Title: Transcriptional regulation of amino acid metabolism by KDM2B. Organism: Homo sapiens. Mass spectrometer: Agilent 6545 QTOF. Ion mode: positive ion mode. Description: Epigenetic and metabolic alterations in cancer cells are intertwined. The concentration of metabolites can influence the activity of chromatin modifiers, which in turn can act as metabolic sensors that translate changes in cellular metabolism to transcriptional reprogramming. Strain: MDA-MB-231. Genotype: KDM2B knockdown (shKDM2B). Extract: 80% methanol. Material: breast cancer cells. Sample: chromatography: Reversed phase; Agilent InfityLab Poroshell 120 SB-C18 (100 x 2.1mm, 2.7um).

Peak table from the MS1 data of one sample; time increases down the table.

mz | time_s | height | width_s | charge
161.981 | 359 | 2.9e5 | 257 | -
194.007 | 359 | 2.6e5 | 106 | -
238.074 | 359 | 2.4e5 | 4 | -
168.008 | 359 | 2.1e5 | 160 | -
334.140 | 359 | 2.4e5 | 3 | -
143.107 | 362 | 2.2e5 | 19 | -
697.994 | 362 | 1.9e5 | 4 | 3
632.325 | 362 | 1.8e5 | 4 | 1
116.071 | 362 | 1.6e6 | 663 | -
105.034 | 362 | 1.2e6 | 4 | -
644.335 | 362 | 5.2e5 | 4 | 1
225.123 | 362 | 5.2e5 | 4 | -
417.234 | 364 | 1.8e5 | 4 | -
533.779 | 365 | 1.1e6 | 4 | 2
424.171 | 365 | 8.4e5 | 4 | 1
103.087 | 366 | 6.4e5 | 9 | -
292.175 | 366 | 3.6e5 | 116 | 1
236.665 | 367 | 7.3e5 | 4 | 2
320.124 | 367 | 3.2e5 | 3 | 1
493.275 | 367 | 2.6e5 | 4 | 2
329.186 | 367 | 1.8e5 | 4 | 3
545.293 | 367 | 2.6e5 | 4 | 3
172.006 | 368 | 1.3e6 | 4 | -
104.963 | 368 | 2.4e5 | 80 | -
322.141 | 368 | 2.2e5 | 3 | -
354.176 | 369 | 2.5e5 | 4 | 1
295.164 | 370 | 1.5e6 | 4 | 1
466.519 | 370 | 4.2e5 | 6 | -
466.769 | 370 | 2.3e5 | 6 | -
553.268 | 370 | 2.1e5 | 4 | 2
329.149 | 371 | 4.8e5 | 5 | 1
254.102 | 372 | 3.4e5 | 4 | -
621.355 | 372 | 2.2e5 | 8 | 3
155.070 | 372 | 1.7e5 | 93 | -
425.736 | 372 | 1.7e5 | 4 | 2
167.107 | 372 | 1.7e5 | 76 | -
358.197 | 372 | 5.6e5 | 4 | 1
466.268 | 372 | 3.8e5 | 7 | -
245.186 | 373 | 4.1e5 | 4 | -
413.142 | 374 | 2.7e5 | 4 | 1
263.142 | 375 | 1.2e6 | 5 | -
261.127 | 376 | 1.4e6 | 4 | -
279.137 | 376 | 8.3e5 | 4 | -
293.152 | 376 | 5.4e5 | 4 | 1
213.111 | 376 | 1.8e5 | 42 | -
83.086 | 377 | 1.8e5 | 6 | -
314.181 | 377 | 2.5e5 | 6 | 1
283.174 | 378 | 6.9e5 | 16 | 1
907.485 | 378 | 2.9e5 | 4 | 1
328.232 | 378 | 2.5e5 | 16 | 1
149.997 | 378 | 2.0e5 | 315 | -
480.703 | 378 | 1.9e5 | 3 | 2
232.117 | 379 | 1.9e5 | 26 | -
221.576 | 379 | 3.4e5 | 4 | -
257.149 | 380 | 1.3e6 | 4 | 1
295.093 | 380 | 4.0e5 | 3 | -
614.334 | 380 | 2.4e5 | 4 | 3
267.097 | 380 | 1.8e5 | 4 | -
409.208 | 381 | 1.4e6 | 4 | 1
336.158 | 381 | 3.3e5 | 4 | 1
185.081 | 381 | 2.4e5 | 94 | -
230.138 | 381 | 1.9e5 | 40 | -
520.237 | 382 | 5.2e5 | 4 | 2
304.175 | 382 | 5.1e5 | 27 | 1
295.668 | 382 | 8.4e5 | 4 | 2
364.702 | 384 | 3.1e5 | 6 | 2
158.096 | 384 | 2.5e5 | 106 | -
91.039 | 384 | 3.0e5 | 142 | -
349.194 | 384 | 2.0e5 | 4 | 2
260.129 | 385 | 1.4e6 | 4 | 1
279.191 | 385 | 1.4e6 | 4 | 1
259.133 | 385 | 3.8e5 | 4 | -
202.107 | 385 | 2.7e5 | 4 | -
256.115 | 385 | 2.7e5 | 4 | -
216.123 | 385 | 2.1e5 | 4 | -
496.725 | 386 | 2.0e5 | 4 | 2
582.339 | 386 | 1.9e5 | 4 | 3
289.154 | 386 | 1.8e5 | 4 | 2
114.066 | 387 | 3.6e5 | 19 | -
661.998 | 389 | 6.8e5 | 4 | 3
304.175 | 389 | 5.5e5 | 4 | -
496.751 | 389 | 2.6e5 | 4 | 2
701.334 | 390 | 1.0e6 | 4 | 2
341.116 | 390 | 3.4e5 | 4 | 1
497.001 | 390 | 2.7e5 | 4 | -
235.180 | 392 | 9.5e5 | 12 | 1
502.324 | 392 | 5.8e5 | 4 | 1
528.289 | 392 | 9.0e5 | 4 | -
528.038 | 392 | 7.5e5 | 5 | 2
703.713 | 392 | 5.5e5 | 4 | 3
528.790 | 392 | 2.3e5 | 5 | -
304.165 | 393 | 1.3e6 | 3 | 1
313.121 | 394 | 3.9e5 | 4 | 1
560.277 | 394 | 1.9e5 | 4 | 2
364.186 | 394 | 1.7e5 | 4 | -
540.276 | 394 | 3.6e5 | 4 | 2
167.118 | 394 | 3.2e5 | 4 | -
297.126 | 394 | 1.9e5 | 4 | 1
301.186 | 395 | 7.6e5 | 4 | 2
786.163 | 395 | 2.7e5 | 11 | 1
632.800 | 396 | 1.2e6 | 5 | 2
332.206 | 397 | 5.1e5 | 31 | -
260.149 | 397 | 3.7e5 | 39 | -
180.101 | 397 | 2.4e5 | 14 | -
304.175 | 399 | 6.6e5 | 37 | 1
360.212 | 399 | 2.2e5 | 3 | 1
197.081 | 400 | 8.7e5 | 5 | -
136.061 | 400 | 2.9e5 | 48 | -
646.341 | 400 | 1.8e5 | 4 | 1
330.190 | 400 | 2.3e5 | 5 | 2
507.264 | 400 | 1.8e5 | 5 | 3
366.202 | 400 | 1.8e5 | 5 | 1
430.266 | 401 | 5.4e5 | 4 | 1
396.242 | 401 | 3.0e5 | 4 | 3
516.267 | 401 | 2.5e5 | 4 | 2
442.592 | 402 | 1.6e6 | 4 | 3
663.386 | 402 | 4.5e5 | 4 | 2
332.447 | 402 | 2.6e5 | 4 | -
593.862 | 402 | 2.6e5 | 4 | 2
814.338 | 402 | 5.1e5 | 5 | 1
395.726 | 402 | 2.3e5 | 8 | 1
480.219 | 402 | 2.3e5 | 4 | 2
190.107 | 404 | 5.7e5 | 5 | -
114.091 | 404 | 3.8e5 | 6 | -
443.256 | 404 | 3.7e5 | 4 | 2
287.080 | 405 | 1.0e6 | 20 | -
332.138 | 405 | 4.4e5 | 7 | -
149.117 | 405 | 3.6e5 | 4 | -
276.143 | 405 | 3.5e5 | 25 | -
415.228 | 405 | 2.2e5 | 4 | 1
398.202 | 405 | 1.8e5 | 4 | 1
169.086 | 407 | 5.6e5 | 44 | -
290.159 | 407 | 1.6e6 | 29 | 1
516.012 | 407 | 2.1e5 | 4 | 2
516.262 | 407 | 2.0e5 | 6 | -
109.065 | 408 | 2.6e5 | 67 | -
596.983 | 408 | 1.9e5 | 6 | 3
529.295 | 408 | 1.9e5 | 4 | 1
689.339 | 409 | 3.2e5 | 4 | 2
194.007 | 409 | 2.2e5 | 178 | -
220.117 | 410 | 1.3e6 | 9 | 1
114.066 | 410 | 3.6e5 | 111 | -
459.895 | 410 | 3.4e5 | 4 | 3
336.191 | 410 | 2.5e5 | 4 | 1
934.843 | 410 | 1.8e5 | 29 | -
111.080 | 410 | 4.7e5 | 57 | -
188.128 | 410 | 2.9e5 | 43 | -
153.091 | 410 | 2.7e5 | 74 | 1
216.159 | 410 | 2.5e5 | 28 | -
1121.811 | 410 | 2.2e5 | 32 | -
1122.010 | 410 | 2.1e5 | 18 | -
368.160 | 410 | 1.7e5 | 4 | -
1122.411 | 410 | 1.6e5 | 15 | -
660.313 | 411 | 2.5e5 | 4 | 2
202.053 | 411 | 2.5e5 | 3 | -
383.557 | 412 | 1.3e6 | 4 | 3
533.612 | 412 | 4.3e5 | 4 | -
533.446 | 412 | 3.9e5 | 4 | 3
533.279 | 412 | 2.2e5 | 4 | 2
935.009 | 412 | 1.8e5 | 19 | -
639.933 | 412 | 7.1e5 | 4 | -
640.133 | 412 | 6.3e5 | 4 | -
799.663 | 412 | 5.3e5 | 4 | 2
574.832 | 412 | 5.0e5 | 4 | 2
640.333 | 412 | 4.3e5 | 4 | -
639.733 | 412 | 3.7e5 | 4 | 1
799.413 | 412 | 3.2e5 | 4 | 2
573.816 | 412 | 2.3e5 | 4 | 2
640.534 | 412 | 1.9e5 | 4 | -
219.112 | 413 | 1.4e6 | 4 | -
372.258 | 413 | 3.7e5 | 7 | 1
451.234 | 413 | 3.6e5 | 5 | 3
202.086 | 413 | 3.4e5 | 4 | -
358.207 | 413 | 3.2e5 | 8 | 1
461.255 | 413 | 3.0e5 | 4 | 2
327.201 | 415 | 8.8e5 | 7 | 1
388.234 | 415 | 1.7e5 | 5 | 1
320.206 | 416 | 2.7e5 | 56 | -
332.206 | 417 | 4.0e5 | 13 | -
262.164 | 417 | 7.1e5 | 66 | 1
457.111 | 417 | 6.6e5 | 4 | 1
1122.214 | 417 | 1.8e5 | 44 | -
243.133 | 418 | 3.6e5 | 5 | -
217.107 | 418 | 2.9e5 | 31 | -
474.255 | 418 | 2.3e5 | 4 | 1
607.056 | 418 | 2.2e5 | 6 | -
130.159 | 418 | 1.8e5 | 29 | -
280.175 | 418 | 1.7e5 | 6 | -
86.060 | 419 | 3.3e5 | 162 | -
438.226 | 419 | 1.9e5 | 4 | 2
485.847 | 419 | 1.8e5 | 6 | -
194.175 | 420 | 1.4e6 | 6 | 1
166.144 | 420 | 8.9e5 | 6 | -
381.205 | 420 | 5.3e5 | 5 | 2
276.180 | 420 | 4.2e5 | 19 | -
497.250 | 420 | 1.7e5 | 5 | -
450.760 | 420 | 8.5e5 | 4 | 2
131.106 | 420 | 4.0e5 | 5 | -
423.253 | 421 | 5.7e5 | 5 | 2
353.682 | 421 | 5.0e5 | 4 | 2
